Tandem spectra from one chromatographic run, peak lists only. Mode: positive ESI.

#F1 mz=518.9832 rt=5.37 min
dominant [over 50%] | 177.1141 133.0878
major [15 to 50%] | 166.0929 144.0786 124.0826 102.0686
minor [4 to 15%] | 481.2716 479.2509 331.1754 287.1481 277.0996 233.0739 221.1415 196.0878 188.1042 178.1176 175.0990 174.0748 161.0653 155.1010 146.0952 134.0919

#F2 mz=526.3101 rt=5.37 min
dominant [over 50%] | 177.1142 144.0789 133.0879
major [15 to 50%] | 221.1411 182.0609 166.0926 160.0479 147.0398 146.0953 138.0343 124.0824 102.0693
minor [4 to 15%] | 481.2688 437.2415 349.1889 233.0750 205.0181 204.0750 188.1054 155.0996 151.0611 134.0912

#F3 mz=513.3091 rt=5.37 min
dominant [over 50%] | 133.0871
major [15 to 50%] | 177.1145 168.1083 144.0784 124.0823 102.0694
minor [4 to 15%] | 481.2655 479.2592 437.2435 393.2148 349.1852 331.1800 287.1493 221.1403 188.1053 182.0646 178.1154 175.0975 166.0919 155.1009 146.0960 134.0907

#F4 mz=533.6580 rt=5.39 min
dominant [over 50%] | 177.1140 133.0875
major [15 to 50%] | 166.0916 144.0783
minor [4 to 15%] | 525.2928 481.2648 437.2397 393.2136 331.1761 287.1517 221.1400 218.1030 210.1177 196.0886 188.1054 174.0738 155.0998 152.0613 146.0955 137.0641 124.0815 102.0687

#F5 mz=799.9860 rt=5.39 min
dominant [over 50%] | 177.1139 166.0910 133.0876
major [15 to 50%] | 221.1416 210.1180 188.1051 144.0787
minor [4 to 15%] | 799.9747 309.1942 265.1675 254.1464 232.1314 178.1175 175.0992 155.1017 136.0774 134.0892 131.0724 129.1025 124.0817 117.0925 102.0701

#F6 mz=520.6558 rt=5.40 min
dominant [over 50%] | 133.0873
major [15 to 50%] | 177.1144 146.0958 124.0821 102.0688
minor [4 to 15%] | 221.1395 175.0965 168.1092 155.1001 134.0917 131.0708 117.0940 111.0745
trace [up to 4%] | 178.1187 115.0758

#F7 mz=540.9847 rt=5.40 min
dominant [over 50%] | 177.1140 160.0476 144.0789 138.0339 133.0870
major [15 to 50%] | 221.1401 205.0172 204.0741 188.1053 182.0608 166.0923 147.0390 124.0822 113.0379 102.0685
minor [4 to 15%] | 233.0723 226.0871 210.1166 178.1175 155.1011 151.0613 119.0404

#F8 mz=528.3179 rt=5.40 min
dominant [over 50%] | 177.1135 133.0876
major [15 to 50%] | 221.1404 166.0922 144.0787 124.0821 102.0685
minor [4 to 15%] | 525.2929 481.2684 479.2522 437.2395 393.2155 349.1866 199.0972 175.0992 168.1080 155.0999 146.0957 134.0904 131.0713 129.1047 117.0911

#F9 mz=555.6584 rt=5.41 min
dominant [over 50%] | 182.0600 177.1138 166.0914 160.0468 144.0781 138.0337 133.0870
major [15 to 50%] | 233.0715 221.1400 210.1174 205.0174 204.0730 188.1042 151.0603 147.0392
minor [4 to 15%] | 277.0985 174.0739 125.0257 119.0399 102.0687

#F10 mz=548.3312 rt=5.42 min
dominant [over 50%] | 177.1135 144.0780 133.0870
major [15 to 50%] | 221.1409 188.1044 166.0916 124.0817 102.0683
minor [4 to 15%] | 481.2644 437.2392 393.2119 349.1842 309.1935 210.1178 199.0948 178.1181 174.0749 155.0997 146.0954 138.0349 137.0641 134.0899

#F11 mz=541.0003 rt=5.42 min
dominant [over 50%] | 177.1131 133.0870
major [15 to 50%] | 146.0943 144.0774 124.0814 102.0687
minor [4 to 15%] | 525.2916 481.2645 437.2383 393.2131 349.1878 221.1401 178.1173 168.1079 166.0913 155.1000 138.0333 134.0903 131.0707 117.0916
trace [up to 4%] | 190.1210 188.1042

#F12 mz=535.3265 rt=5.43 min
dominant [over 50%] | 133.0870
major [15 to 50%] | 177.1135 146.0946 124.0818 102.0685
minor [4 to 15%] | 221.1400 178.1165 175.0971 155.1004 117.0929 111.0737
trace [up to 4%] | 134.0900 131.0712

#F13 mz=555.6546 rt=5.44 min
dominant [over 50%] | 177.1119 133.0859
major [15 to 50%] | 221.1395 188.1028 182.0582 166.0898 160.0449 147.0373 144.0766 138.0319 124.0808 102.0675
minor [4 to 15%] | 481.2608 331.1733 249.0400 205.0152 204.0719 155.0966 151.0583 146.0939 134.0899 131.0692

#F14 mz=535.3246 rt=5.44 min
dominant [over 50%] | 177.1115 133.0859 102.0673
major [15 to 50%] | 155.0987 146.0930 124.0802
minor [4 to 15%] | 221.1353 178.1138 175.0968 168.1022 144.0782 134.0889 115.0741 113.0595 112.0905 111.0731 89.0606 80.0533
trace [up to 4%] | 159.1034 138.0330 131.0680 117.0907

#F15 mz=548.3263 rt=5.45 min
dominant [over 50%] | 177.1118 133.0860
major [15 to 50%] | 155.0990 146.0933 124.0806 102.0674
minor [4 to 15%] | 221.1375 178.1145 175.0958 144.0765 134.0892 131.0694 111.0734
trace [up to 4%] | 168.1050 166.0882 117.0902 113.0613 89.0597

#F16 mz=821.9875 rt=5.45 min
dominant [over 50%] | 133.0853
major [15 to 50%] | 221.1384 177.1116 144.0762 129.1035
minor [4 to 15%] | 353.2146 265.1666 229.1228 226.1207 216.0940 199.1238 188.1037 173.0926 168.1063 166.0882 159.0917 155.0966 146.0928 136.0740 134.0901 124.0788 102.0664

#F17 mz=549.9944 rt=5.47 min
dominant [over 50%] | 133.0847 102.0668
major [15 to 50%] | 177.1098 155.0978 146.0918 124.0796
minor [4 to 15%] | 221.1353 178.1131 175.0946 131.0674 117.0894 113.0578
trace [up to 4%] | 159.0996 134.0885 111.0711

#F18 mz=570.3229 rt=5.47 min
dominant [over 50%] | 177.1100 144.0752 138.0308 133.0844
major [15 to 50%] | 221.1346 205.0132 204.0689 188.1003 182.0563 166.0880 160.0437 151.0563 147.0356 124.0794 102.0668
minor [4 to 15%] | 525.2795 419.2213 265.1617 226.0823 210.1133 152.0572 113.0339

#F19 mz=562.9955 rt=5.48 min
dominant [over 50%] | 177.1096 133.0845
major [15 to 50%] | 166.0876 155.0967 146.0915 144.0743 124.0794 102.0664
minor [4 to 15%] | 481.2548 437.2311 287.1443 221.1359 210.1133 196.0852 188.1010 178.1136 175.0943 134.0865 131.0670 117.0905
trace [up to 4%] | 349.1782 174.0700

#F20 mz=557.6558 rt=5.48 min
dominant [over 50%] | 177.1095 133.0843
major [15 to 50%] | 146.0920 144.0741 124.0788 102.0666
minor [4 to 15%] | 525.2775 481.2563 437.2309 435.2111 393.2053 349.1767 221.1362 199.0922 190.1173 178.1150 175.0932 168.1042 166.0872 155.0984 134.0861 131.0684

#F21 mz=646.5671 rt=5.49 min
dominant [over 50%] | 446.2549 136.0738 120.0790 110.0700
major [15 to 50%] | 622.2863 447.2573 436.2249 379.1795 365.1881 349.2027 337.1935 337.1561 266.1208 248.1570 248.1101 209.1003 201.0844 147.1105 130.0846 129.1001 102.0537
minor [4 to 15%] | 171.1098

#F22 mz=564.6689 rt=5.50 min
dominant [over 50%] | 133.0845
major [15 to 50%] | 177.1096 155.0966 146.0917 124.0792 102.0667
minor [4 to 15%] | 221.1347 178.1132 175.0937 134.0878 131.0679 113.0576 111.0715
trace [up to 4%] | 168.1045

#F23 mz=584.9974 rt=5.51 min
dominant [over 50%] | 177.1094 144.0747 138.0303 133.0844
major [15 to 50%] | 221.1355 204.0681 188.0994 182.0555 166.0878 160.0433 147.0358 124.0788 102.0663
minor [4 to 15%] | 569.3052 525.2812 254.1376 232.1268 210.1123 205.0118 155.0960 151.0566 134.0866

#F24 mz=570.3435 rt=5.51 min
dominant [over 50%] | 177.1098 133.0842
major [15 to 50%] | 221.1347 155.0961 146.0917 144.0742 124.0786 102.0663
minor [4 to 15%] | 525.2856 481.2561 437.2327 393.2032 349.1767 188.1019 178.1121 175.0933 168.1034 166.0871 134.0890 131.0688
trace [up to 4%] | 523.2679 305.1484

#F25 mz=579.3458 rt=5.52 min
dominant [over 50%] | 133.0853
major [15 to 50%] | 177.1107 146.0927 124.0795 102.0668
minor [4 to 15%] | 221.1363 155.0979 144.0752 134.0887 117.0898 115.0755 113.0585
trace [up to 4%] | 178.1137 175.0945 160.0441 147.0351 131.0699 111.0715

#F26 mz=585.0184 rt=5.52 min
dominant [over 50%] | 177.1109 133.0849
major [15 to 50%] | 221.1357 166.0889 146.0926 144.0759 124.0799 102.0670
minor [4 to 15%] | 569.3097 481.2573 437.2313 393.2055 349.1796 265.1622 199.1237 188.1015 175.0942 168.1050 160.0443 155.0979 134.0882 131.0692

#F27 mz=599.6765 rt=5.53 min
dominant [over 50%] | 182.0573 177.1108 166.0883 160.0441 144.0758 138.0314 133.0850
major [15 to 50%] | 221.1362 210.1144 204.0696 188.1018 151.0580 147.0366
minor [4 to 15%] | 254.1413 232.1271 226.0820 205.0141 146.0925 134.0893 124.0808 113.0356

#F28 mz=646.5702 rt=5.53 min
dominant [over 50%] | 622.2887 248.1591 136.0750 120.0802 110.0702
major [15 to 50%] | 446.2565 436.2257 379.1786 365.1887 359.1889 337.1959 337.1609 282.1418 266.1230 248.1095 209.1006 171.1122 160.0443 147.1128 138.0311 130.0857 129.1008

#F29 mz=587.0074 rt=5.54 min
dominant [over 50%] | 177.1106 133.0850
major [15 to 50%] | 146.0920 144.0757 124.0792 102.0667
minor [4 to 15%] | 569.3115 525.2835 481.2565 437.2324 393.2057 349.1793 265.1609 221.1358 190.1167 188.1013 178.1138 175.0961 168.1054 166.0887 155.0985 134.0886

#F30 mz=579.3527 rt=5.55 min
dominant [over 50%] | 133.0862
major [15 to 50%] | 177.1124 146.0932 124.0807 102.0681
minor [4 to 15%] | 221.1394 175.0951 155.0995 134.0896 117.0900 111.0714
trace [up to 4%] | 178.1167 131.0697 113.0607 89.0603

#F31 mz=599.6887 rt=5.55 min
dominant [over 50%] | 177.1126 133.0861
major [15 to 50%] | 221.1381 166.0901 146.0943 144.0771 124.0804 102.0677
minor [4 to 15%] | 525.2862 481.2602 437.2344 393.2091 188.1028 182.0588 175.0978 168.1063 160.0456 155.0990 147.0378 138.0322 134.0894 131.0695

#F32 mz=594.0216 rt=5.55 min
dominant [over 50%] | 133.0862
major [15 to 50%] | 177.1126 155.0988 146.0938 124.0807 102.0677
minor [4 to 15%] | 221.1385 178.1150 175.0958 168.1065 144.0767 134.0897 117.0916 111.0732
trace [up to 4%] | 188.1025 166.0897 138.0330 131.0693

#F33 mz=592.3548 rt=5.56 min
dominant [over 50%] | 133.0861 102.0675
major [15 to 50%] | 177.1125 155.0993 146.0937 124.0808
minor [4 to 15%] | 221.1389 175.0964 168.1068 134.0898 131.0694 113.0597 111.0723
trace [up to 4%] | 178.1156 166.0901 144.0779 117.0919

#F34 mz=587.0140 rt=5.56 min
dominant [over 50%] | 177.1120 133.0865
major [15 to 50%] | 558.0179 221.1394 188.1047 168.1064 166.0918 146.0922 144.0763 138.0295 134.0903 131.0692 125.0825 124.0818 111.0709 102.0670
minor [4 to 15%] | 573.6364 463.2470 438.2421 393.2046 159.0916 139.0300

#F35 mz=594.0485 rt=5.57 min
dominant [over 50%] | 133.0910 102.0712
major [15 to 50%] | 177.1188 155.1035 146.0983 124.0851
minor [4 to 15%] | 221.1474 178.1198 175.1016 134.0950 131.0742 117.0949 115.0791 111.0779
trace [up to 4%] | 199.1339 190.1261 182.0642 168.1116 166.0917 113.0646

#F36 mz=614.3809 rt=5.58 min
dominant [over 50%] | 177.1181 133.0910
major [15 to 50%] | 221.1455 166.0957 155.1039 146.0980 144.0820 138.0377 124.0849 102.0710
minor [4 to 15%] | 481.2790 265.1729 210.1231 204.0784 188.1100 182.0652 168.1131 160.0516 151.0638 147.0425 134.0951 131.0739

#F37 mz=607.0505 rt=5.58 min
dominant [over 50%] | 133.0909
major [15 to 50%] | 177.1187 155.1047 146.0985 124.0850 102.0714
minor [4 to 15%] | 221.1454 178.1223 175.1018 168.1118 166.0957 144.0816 134.0937 131.0748 117.0958
trace [up to 4%] | 199.1312 188.1110 159.1067 113.0629 111.0754

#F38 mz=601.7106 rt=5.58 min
dominant [over 50%] | 177.1187 133.0911
major [15 to 50%] | 437.2499 221.1451 166.0956 146.0995 144.0824 124.0850 102.0712
minor [4 to 15%] | 525.3002 481.2770 393.2249 349.1956 265.1712 178.1249 175.1023 168.1127 155.1042 147.0449 134.0940 129.1075 110.0774

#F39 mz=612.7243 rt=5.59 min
dominant [over 50%] | 177.1181 133.0906
major [15 to 50%] | 155.1045 146.0988 124.0853 102.0710
minor [4 to 15%] | 265.1729 221.1462 199.1309 188.1086 178.1208 175.1035 168.1129 166.0955 144.0819 134.0939 131.0753 117.0948
trace [up to 4%] | 437.2519 204.0792 182.0644 113.0651

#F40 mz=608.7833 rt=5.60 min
dominant [over 50%] | 133.1037 102.0810
major [15 to 50%] | 177.1354 146.1126 124.0970
minor [4 to 15%] | 221.1668 175.1185 168.1288 155.1191 134.1059 117.1054 113.0749 111.0877
trace [up to 4%] | 199.1507 131.0873

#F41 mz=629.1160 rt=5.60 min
dominant [over 50%] | 177.1350 144.0959 133.1034
major [15 to 50%] | 221.1675 204.0974 188.1276 166.1113 160.0666 155.1180 151.0785 147.0565 146.1121 138.0502 124.0969 102.0804
minor [4 to 15%] | 437.2943 349.2290 232.1589 210.1442 182.0827 168.1274 134.1063

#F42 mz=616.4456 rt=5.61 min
dominant [over 50%] | 177.1352 133.1033
major [15 to 50%] | 221.1667 166.1113 146.1127 144.0948 124.0963 102.0809
minor [4 to 15%] | 437.2913 349.2253 199.1503 190.1435 188.1311 182.0828 175.1210 168.1297 155.1192 134.1064 133.0793 131.0871 111.0878 110.0852

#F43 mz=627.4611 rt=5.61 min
dominant [over 50%] | 177.1353 133.1038
major [15 to 50%] | 221.1676 146.1126 144.0960 124.0971 102.0809
minor [4 to 15%] | 624.1139 613.4183 393.2616 210.1428 199.1500 188.1283 182.0829 175.1185 168.1286 166.1121 160.0661 155.1195 134.1074 131.0870 117.1064

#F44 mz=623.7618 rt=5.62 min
dominant [over 50%] | 622.0797
minor [4 to 15%] | 558.0605 540.0496 478.0266 177.1258 133.0966 124.0900 102.0755
trace [up to 4%] | 394.0020

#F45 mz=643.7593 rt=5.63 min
dominant [over 50%] | 177.1261 144.0885 133.0965
major [15 to 50%] | 221.1551 204.0875 188.1177 182.0728 166.1025 160.0580 147.0501 146.1056 138.0430 124.0901 102.0752
minor [4 to 15%] | 613.3854 232.1465 210.1325 178.1289 175.1087 168.1214 155.1102 151.0703

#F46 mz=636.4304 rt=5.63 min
dominant [over 50%] | 177.1259 133.0964
major [15 to 50%] | 155.1112 146.1051 144.0878 124.0900 102.0756
minor [4 to 15%] | 221.1553 188.1174 175.1101 168.1198 166.1023 134.1004 131.0812
trace [up to 4%] | 265.1855 232.1481 210.1319 178.1296 117.0994 113.0702 111.0811

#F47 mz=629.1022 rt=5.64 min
dominant [over 50%] | 177.1258 133.0963
major [15 to 50%] | 221.1563 166.1032 155.1091 146.1059 144.0878 124.0896 102.0754
minor [4 to 15%] | 595.3671 481.2965 437.2715 349.2076 287.1702 265.1837 199.1390 190.1339 188.1165 175.1100 168.1200 129.1131 117.1004

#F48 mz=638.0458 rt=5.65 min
dominant [over 50%] | 133.0847
major [15 to 50%] | 177.1099 155.0971 146.0920 124.0788 102.0662
minor [4 to 15%] | 221.1357 199.1229 178.1128 175.0943 168.1048 144.0745 134.0868 131.0694 117.0893 113.0577 111.0718
trace [up to 4%] | 166.0877 160.0425 159.1004 138.0293 115.0736

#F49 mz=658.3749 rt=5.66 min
dominant [over 50%] | 177.1099 144.0753 133.0845
major [15 to 50%] | 221.1352 204.0694 188.1005 182.0566 166.0881 160.0430 151.0575 147.0355 146.0914 138.0308 124.0788 102.0665
minor [4 to 15%] | 232.1247 210.1127 199.1226 178.1133 175.0923 155.0970 134.0862

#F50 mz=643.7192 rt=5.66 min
dominant [over 50%] | 177.1096 133.0844
major [15 to 50%] | 221.1361 166.0875 146.0917 144.0749 124.0787 102.0661
minor [4 to 15%] | 481.2540 437.2281 393.2034 199.1234 188.1011 175.0921 168.1036 155.0960 138.0305 134.0864 131.0686 122.0627 120.0787 115.0739

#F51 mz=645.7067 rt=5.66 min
dominant [over 50%] | 177.1092 133.0849
major [15 to 50%] | 221.1352 155.0968 146.0928 144.0761 124.0798 102.0661
minor [4 to 15%] | 644.0070 525.2835 507.2751 265.1577 204.0687 190.1166 188.1009 175.0929 166.0876 141.1007 134.0860 131.0677 129.0997 117.0871

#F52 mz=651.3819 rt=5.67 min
dominant [over 50%] | 177.1098 133.0847
major [15 to 50%] | 155.0964 146.0918 124.0790 102.0662
minor [4 to 15%] | 221.1344 199.1219 178.1135 175.0934 168.1051 166.0863 144.0744 134.0875 131.0688 117.0893 111.0715
trace [up to 4%] | 188.1002

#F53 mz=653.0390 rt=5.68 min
dominant [over 50%] | 177.1053 133.0811
major [15 to 50%] | 155.0933 146.0879 124.0761 102.0637
minor [4 to 15%] | 221.1305 178.1085 175.0900 168.1004 166.0833 144.0700 134.0840 131.0652 117.0871 115.0707 111.0679
trace [up to 4%] | 199.1180 188.0957 182.0517 120.0745 110.0681

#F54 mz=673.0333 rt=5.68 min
dominant [over 50%] | 177.1049 144.0709 133.0808
major [15 to 50%] | 221.1302 188.0959 182.0512 166.0833 160.0397 138.0273 102.0630
minor [4 to 15%] | 265.1517 254.1329 232.1197 226.0751 210.1075 204.0634 155.0936 151.0527 147.0322 146.0877 134.0846 124.0760

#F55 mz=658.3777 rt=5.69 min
dominant [over 50%] | 177.1052 133.0808
major [15 to 50%] | 221.1301 166.0838 155.0928 146.0880 144.0713 124.0757 102.0635
minor [4 to 15%] | 613.3177 569.2955 437.2199 393.1948 349.1729 190.1123 188.0955 178.1080 168.1008 134.0835 129.0973 117.0865 111.0683

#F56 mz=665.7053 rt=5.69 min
dominant [over 50%] | 177.1056 133.0810
major [15 to 50%] | 155.0925 146.0875 124.0758 102.0637
minor [4 to 15%] | 221.1303 210.1080 199.1177 188.0958 178.1085 175.0894 168.0994 166.0838 144.0710 134.0845 131.0647 117.0857
trace [up to 4%] | 622.0029 137.0584 115.0690 111.0688

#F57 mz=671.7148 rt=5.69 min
dominant [over 50%] | 177.1053 133.0807
major [15 to 50%] | 221.1301 166.0834 155.0928 146.0877 144.0710 124.0759 102.0639
minor [4 to 15%] | 265.1544 199.1175 190.1118 188.0949 182.0516 175.0889 168.0993 160.0381 151.0536 147.0309 138.0279 134.0852 131.0639

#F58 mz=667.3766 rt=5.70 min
dominant [over 50%] | 133.0807
major [15 to 50%] | 177.1051 155.0926 146.0879 124.0758 102.0634
minor [4 to 15%] | 622.0029 221.1297 178.1075 168.1010 144.0701 134.0847 131.0640 117.0858
trace [up to 4%] | 199.1172 175.0902 120.0732 113.0555 111.0690

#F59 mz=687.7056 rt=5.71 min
dominant [over 50%] | 177.1051 133.0808
major [15 to 50%] | 221.1289 188.0952 182.0515 166.0828 160.0391 155.0928 146.0875 144.0710 138.0269
minor [4 to 15%] | 265.1534 232.1195 210.1069 204.0640 178.1083 175.0890 151.0522 147.0317 134.0824 124.0753 102.0632

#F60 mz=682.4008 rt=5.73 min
dominant [over 50%] | 177.1083 133.0832
major [15 to 50%] | 155.0954 146.0907 124.0781 102.0659
minor [4 to 15%] | 265.1568 221.1329 199.1206 178.1120 175.0928 168.1029 159.0972 144.0720 134.0871 131.0675 117.0879 115.0732 113.0567 111.0708 110.0710
trace [up to 4%] | 219.1166

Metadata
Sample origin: Homo sapiens
Acquired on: maXis
Material: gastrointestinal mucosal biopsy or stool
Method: aqueous extract, maXis
Dataset: Human dataset
Accession: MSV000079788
